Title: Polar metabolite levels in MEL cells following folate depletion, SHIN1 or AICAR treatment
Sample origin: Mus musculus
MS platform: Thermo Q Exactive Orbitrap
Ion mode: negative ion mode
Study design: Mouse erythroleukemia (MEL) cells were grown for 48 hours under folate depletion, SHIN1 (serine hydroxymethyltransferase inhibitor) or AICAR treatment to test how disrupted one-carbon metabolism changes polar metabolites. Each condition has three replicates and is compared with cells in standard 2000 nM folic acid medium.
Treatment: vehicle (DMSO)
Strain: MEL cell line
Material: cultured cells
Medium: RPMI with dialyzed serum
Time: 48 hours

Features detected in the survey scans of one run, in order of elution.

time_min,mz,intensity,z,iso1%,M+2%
4.10,100.040,7.2e5,-,-,-
4.10,172.958,4.8e5,-,-,-
4.10,169.025,3.5e5,-,-,-
4.10,319.067,3.0e5,-,-,-
4.10,155.082,2.9e5,-,-,-
4.10,206.067,2.7e5,-,-,-
4.10,317.051,2.6e5,-,-,-
4.10,390.068,2.5e5,-,-,-
4.10,232.924,2.0e5,-,-,-
4.10,413.084,2.0e5,-,-,-
4.10,399.068,2.0e5,-,-,-
4.10,210.002,1.6e5,-,-,-
4.10,236.004,1.4e5,-,-,-
4.10,294.993,1.0e5,-,-,-
4.10,181.014,8.0e4,-,-,-
4.10,103.040,7.7e4,-,-,-
4.12,429.078,4.9e5,-,-,-
4.12,318.083,2.6e5,-,-,-
4.12,177.040,2.3e5,-,-,-
4.12,351.093,2.0e5,-,-,-
4.12,278.051,1.0e5,-,-,-
4.12,198.954,7.8e4,-,-,-
4.15,271.057,5.7e5,1,9,-
4.15,110.036,4.5e5,-,-,-
4.15,274.056,3.2e5,-,-,-
4.15,231.050,1.0e5,-,-,-
4.15,400.072,9.2e4,-,-,-
4.15,155.071,8.6e4,-,-,-
4.15,348.057,8.4e4,-,-,-
4.15,198.004,8.3e4,-,-,-
4.17,214.083,3.1e5,-,-,-
4.17,289.067,2.5e5,-,-,-
4.17,346.041,7.4e4,-,-,-
4.17,238.127,6.9e4,-,-,-
4.19,212.104,8.2e4,-,-,-
4.22,113.035,7.4e5,-,-,-
4.22,159.041,2.2e5,-,-,-
4.22,438.106,2.0e5,-,-,-
4.22,246.033,1.3e5,-,-,-
4.22,288.007,1.1e5,-,-,-
4.22,430.082,1.1e5,-,-,-
4.22,88.040,1.0e5,-,-,-
4.22,511.105,9.3e4,-,-,-
4.24,298.056,4.4e5,1,20,-
4.24,286.056,3.3e5,-,-,-
4.24,301.020,3.3e5,-,-,-
4.24,102.999,3.1e5,-,-,-
4.24,408.083,2.9e5,-,-,-
4.24,351.074,2.4e5,-,-,-
4.24,201.040,2.0e5,-,-,-
4.24,215.019,2.0e5,-,-,-
4.24,327.083,1.1e5,-,-,-
4.24,367.105,1.0e5,-,-,-
4.24,290.051,9.2e4,-,-,-
4.26,185.020,7.4e5,1,8,-
4.26,331.030,5.8e5,-,-,-
4.26,251.067,3.0e5,-,-,-
4.26,270.025,2.8e5,-,-,-
4.26,433.079,1.2e5,-,-,-
4.29,102.999,3.7e5,-,-,-
4.29,163.015,3.7e5,-,-,-
4.29,113.024,2.4e5,-,-,-
4.29,507.113,1.3e5,-,-,-
4.29,464.065,1.2e5,-,-,-
4.29,177.030,1.1e5,-,-,-
4.29,140.046,7.9e4,-,-,-
4.29,241.035,7.8e4,-,-,-
4.31,225.051,1.0e6,1,12,-
4.31,321.063,8.2e5,1,12,-
4.31,477.099,5.2e5,1,22,-
4.31,320.067,2.1e5,-,-,-
4.31,323.079,1.4e5,-,-,-
4.31,165.030,9.5e4,-,-,-
4.31,523.110,8.3e4,-,-,-
4.31,218.067,8.0e4,-,-,-
4.31,319.030,7.0e4,-,-,-
4.34,153.030,7.9e5,-,-,-
4.34,195.041,4.3e5,-,-,-
4.34,232.046,4.1e5,-,-,-
4.34,224.043,2.4e5,-,-,-
4.34,139.015,1.1e5,-,-,-
4.34,496.094,9.0e4,-,-,-
4.34,212.067,7.1e4,-,-,-
4.36,178.051,6.3e5,-,-,-
4.36,262.056,4.4e5,1,15,-
4.36,359.073,4.4e5,-,-,-
4.36,74.991,3.0e5,-,-,-
4.36,285.072,2.1e5,-,-,-
4.36,71.011,1.9e5,-,-,-
4.36,102.975,1.7e5,-,-,-
4.36,401.057,1.5e5,-,-,-
4.36,74.025,1.2e5,-,-,-
4.36,257.041,1.0e5,-,-,-
4.36,554.100,9.7e4,-,-,-
4.36,365.072,7.0e4,-,-,-
4.38,127.003,6.7e5,-,-,-
4.38,159.030,4.3e5,-,-,-
4.38,157.033,3.3e5,-,-,-
4.38,347.042,2.3e5,-,-,-
4.38,407.062,2.2e5,-,-,-
